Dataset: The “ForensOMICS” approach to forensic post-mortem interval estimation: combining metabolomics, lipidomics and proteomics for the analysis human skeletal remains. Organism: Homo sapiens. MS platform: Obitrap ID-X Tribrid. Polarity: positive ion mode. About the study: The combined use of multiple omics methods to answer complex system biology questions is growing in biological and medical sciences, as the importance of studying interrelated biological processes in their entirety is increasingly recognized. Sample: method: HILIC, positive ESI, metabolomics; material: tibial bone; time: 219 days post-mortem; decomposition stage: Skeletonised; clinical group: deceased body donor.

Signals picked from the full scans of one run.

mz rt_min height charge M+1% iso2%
484.3792 4.07 4.3e4 - - -
492.3762 4.07 4.3e4 - - -
430.2641 4.07 3.9e4 - - -
144.9817 4.08 3.0e5 - - -
748.5350 4.08 2.9e5 1 19 -
187.1435 4.08 1.6e5 - - -
814.5736 4.08 1.5e5 - - -
640.5341 4.08 1.4e5 - - -
118.0858 4.08 1.3e5 - - -
149.0817 4.08 1.2e5 - - -
905.6936 4.08 1.1e5 - - -
817.6419 4.08 8.9e4 - - -
508.4559 4.08 8.6e4 1 43 -
158.0242 4.08 8.5e4 - - -
524.4508 4.08 8.4e4 - - -
736.5411 4.08 7.7e4 1 44 -
139.0862 4.08 7.7e4 - - -
508.9931 4.08 7.6e4 - - -
735.0210 4.08 7.2e4 - - -
902.6261 4.08 7.1e4 - - -
144.1378 4.08 6.7e4 - - -
345.2307 4.08 6.6e4 - - -
946.1509 4.08 6.4e4 - - -
859.1011 4.08 5.9e4 - - -
550.9192 4.08 5.8e4 - - -
120.0804 4.08 5.8e4 - - -
346.2765 4.08 5.6e4 - - -
651.7881 4.08 5.1e4 - - -
464.6330 4.08 5.1e4 - - -
198.1596 4.08 4.8e4 - - -
483.4073 4.08 4.7e4 - - -
117.1382 4.08 4.2e4 - - -
380.3368 4.08 3.9e4 - - -
701.5589 4.08 3.9e4 - - -
425.3103 4.08 3.8e4 - - -
101.0594 4.09 6.6e4 - - -
151.0862 4.09 4.4e4 - - -
131.1175 4.09 4.2e4 - - -
249.1227 4.09 4.1e4 - - -
114.0546 4.10 6.4e4 - - -
716.4351 4.10 4.9e4 - - -
161.1046 4.10 4.8e4 - - -
666.1294 4.11 5.1e4 - - -
268.2013 4.13 4.8e4 - - -
268.0898 4.13 4.1e4 - - -
109.0757 4.14 1.2e5 - - -
261.1701 4.14 5.7e4 - - -
113.1069 4.16 1.5e5 - - -
270.1441 4.16 1.5e5 - - -
173.4618 4.18 1.9e5 - - -
155.1174 4.18 1.2e5 - - -
858.5990 4.18 1.0e5 - - -
184.1439 4.18 1.0e5 - - -
179.1174 4.18 9.6e4 - - -
523.6683 4.18 7.8e4 - - -
164.0814 4.18 7.8e4 - - -
135.0549 4.18 6.8e4 - - -
399.1869 4.18 6.7e4 - - -
231.1333 4.18 5.6e4 - - -
602.9421 4.18 5.5e4 - - -
292.1263 4.18 5.5e4 - - -
181.0967 4.18 4.6e4 - - -
160.0865 4.18 3.9e4 - - -
154.0970 4.19 2.8e5 - - -
572.4305 4.19 2.4e5 - - -
799.5548 4.19 2.3e5 1 42 -
248.0733 4.19 2.1e5 - - -
155.1287 4.19 2.1e5 - - -
124.0864 4.19 2.0e5 - - -
534.0511 4.19 1.9e5 - - -
483.3756 4.19 1.9e5 - - -
602.4411 4.19 1.8e5 - - -
592.4181 4.19 1.7e5 - - -
756.5324 4.19 1.6e5 - - -
596.3761 4.19 1.4e5 - - -
568.7332 4.19 1.1e5 - - -
612.7595 4.19 7.5e4 - - -
469.8615 4.19 7.4e4 - - -
597.0453 4.19 6.6e4 - - -
163.0861 4.19 6.0e4 - - -
300.1546 4.19 5.7e4 - - -
642.1101 4.19 5.2e4 - - -
544.2407 4.19 5.1e4 - - -
564.0703 4.19 5.0e4 - - -
174.1021 4.19 5.0e4 - - -
820.5086 4.19 4.9e4 - - -
866.5981 4.19 4.5e4 - - -
133.0314 4.19 4.5e4 - - -
710.4942 4.19 4.5e4 - - -
968.1645 4.19 4.5e4 - - -
745.5850 4.19 4.5e4 - - -
375.3467 4.19 4.4e4 - - -
137.0705 4.19 4.0e4 - - -
657.5327 4.19 3.9e4 - - -
626.3950 4.19 3.8e4 - - -
671.1270 4.19 3.8e4 - - -
450.4146 4.19 3.8e4 - - -
788.4771 4.19 3.8e4 - - -
112.0865 4.21 2.0e5 - - -
160.1327 4.21 1.5e5 - - -
